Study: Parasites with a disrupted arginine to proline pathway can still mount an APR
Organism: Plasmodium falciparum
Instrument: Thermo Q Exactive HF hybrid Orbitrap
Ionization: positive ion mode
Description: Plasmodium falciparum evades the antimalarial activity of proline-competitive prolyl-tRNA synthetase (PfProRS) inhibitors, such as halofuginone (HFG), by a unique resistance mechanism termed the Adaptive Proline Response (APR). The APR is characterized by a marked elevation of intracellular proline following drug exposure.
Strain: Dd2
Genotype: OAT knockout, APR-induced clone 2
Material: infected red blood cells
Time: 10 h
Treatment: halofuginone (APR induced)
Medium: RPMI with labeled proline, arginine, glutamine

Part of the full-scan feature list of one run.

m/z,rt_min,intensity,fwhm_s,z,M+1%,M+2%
280.839,7.85,3.8e5,3,-,-,-
106.951,7.85,1.8e6,4,1,2,8
274.873,7.85,1.8e6,3,1,4,21
174.896,7.85,1.6e6,3,-,-,-
174.938,7.85,1.3e6,3,1,4,9
326.886,7.85,9.1e5,5,1,6,15
212.852,7.85,9.1e5,4,-,-,-
244.923,7.85,5.9e5,7,-,-,-
206.886,7.85,5.8e5,4,-,-,-
354.834,7.85,5.4e5,5,-,-,-
342.860,7.85,4.1e5,4,-,-,-
406.805,7.85,3.7e5,5,-,-,-
160.920,7.85,3.4e5,7,-,-,-
190.912,7.86,1.7e6,3,1,3,-
158.027,7.87,1.1e6,3,-,-,-
150.112,7.87,3.6e5,1,-,-,-
130.159,7.88,6.0e5,1,-,-,-
172.094,7.88,4.8e5,1,-,-,-
100.076,7.89,2.4e6,6,-,-,-
532.337,7.89,1.5e6,4,1,28,5
130.159,7.90,5.9e5,2,-,-,-
632.272,7.90,4.3e5,4,1,28,-
196.878,7.90,1.8e6,2,-,-,-
616.298,7.90,6.2e5,5,-,-,-
188.068,7.90,5.3e5,4,-,-,-
156.042,7.90,4.0e5,17,-,-,-
600.324,7.90,3.5e5,4,1,29,-
158.964,7.91,1.8e6,3,-,-,-
172.094,7.91,8.3e5,3,1,7,-
100.076,7.91,2.5e6,1,-,-,-
150.112,7.91,9.2e5,3,-,-,-
141.000,7.91,5.5e5,5,-,-,-
164.128,7.91,3.8e5,8,1,9,-
255.097,7.91,6.7e5,4,1,12,-
100.076,7.92,2.6e6,2,-,-,-
158.027,7.92,1.5e6,3,-,-,-
118.086,7.94,3.6e5,11,-,-,-
174.938,7.96,3.9e5,3,-,-,-
158.964,7.97,1.4e6,6,-,-,-
100.076,7.97,2.6e6,5,-,-,-
130.159,7.97,5.9e5,2,-,-,-
144.982,7.98,7.4e5,6,-,-,-
118.065,7.98,5.0e5,2,-,-,-
199.189,7.98,4.3e5,2,-,-,-
106.951,7.99,3.6e5,5,-,-,-
158.027,8.00,1.2e6,4,-,-,-
141.000,8.00,4.7e5,1,-,-,-
158.922,8.01,8.6e5,1,-,-,-
102.128,8.02,8.3e5,3,-,-,-
348.070,8.02,6.8e5,6,1,12,-
118.065,8.02,4.6e5,2,-,-,-
195.088,8.02,4.5e5,25,-,-,-
197.173,8.02,3.5e5,28,-,-,-
144.982,8.03,7.7e5,3,-,-,-
158.922,8.03,7.2e5,5,-,-,-
158.027,8.03,1.4e6,2,-,-,-
141.000,8.03,4.8e5,3,-,-,-
100.076,8.04,2.6e6,2,-,-,-
210.089,8.05,6.1e5,19,-,-,-
130.159,8.05,6.5e5,2,-,-,-
195.088,8.06,4.6e5,2,-,-,-
100.076,8.06,2.6e6,1,-,-,-
90.091,8.06,4.8e5,4,1,5,-
196.170,8.07,2.8e6,16,-,-,-
124.087,8.07,8.6e5,13,-,-,-
130.159,8.07,5.7e5,2,-,-,-
120.102,8.07,4.5e5,4,1,7,-
196.170,8.10,2.6e6,2,-,-,-
124.087,8.10,9.2e5,4,-,-,-
102.128,8.10,8.1e5,3,-,-,-
419.044,8.10,3.7e5,5,1,15,-
403.028,8.10,5.1e5,5,-,-,-
132.066,8.10,4.1e5,3,-,-,-
90.977,8.10,1.7e6,3,-,-,-
351.057,8.10,1.4e6,5,1,12,6
575.098,8.10,6.2e5,4,-,-,-
543.151,8.11,1.3e6,4,-,-,-
240.103,8.11,1.0e6,3,-,-,-
515.160,8.11,1.7e6,3,1,16,14
158.027,8.11,1.5e6,3,-,-,-
240.106,8.11,1.2e6,3,-,-,-
537.143,8.11,8.6e5,3,1,18,13
141.000,8.11,7.0e5,8,-,-,-
759.266,8.11,6.8e5,3,-,-,-
262.087,8.11,5.3e5,3,-,-,-
131.118,8.11,4.3e5,5,-,-,-
284.163,8.12,1.9e6,4,-,-,-
737.285,8.12,1.3e6,3,1,29,13
172.133,8.12,4.8e5,13,-,-,-
781.248,8.12,3.5e5,2,1,33,17
302.114,8.12,4.2e5,3,-,-,-
164.930,8.13,1.7e6,1,-,-,-
241.110,8.13,1.4e6,3,1,11,-
262.084,8.13,4.5e5,3,-,-,-
279.060,8.13,9.5e5,2,-,-,-
100.076,8.14,2.8e6,7,-,-,-
164.930,8.14,2.1e6,1,-,-,-
559.124,8.14,1.3e6,4,-,-,-
264.087,8.14,3.6e5,3,-,-,-
158.027,8.15,1.4e6,2,-,-,-
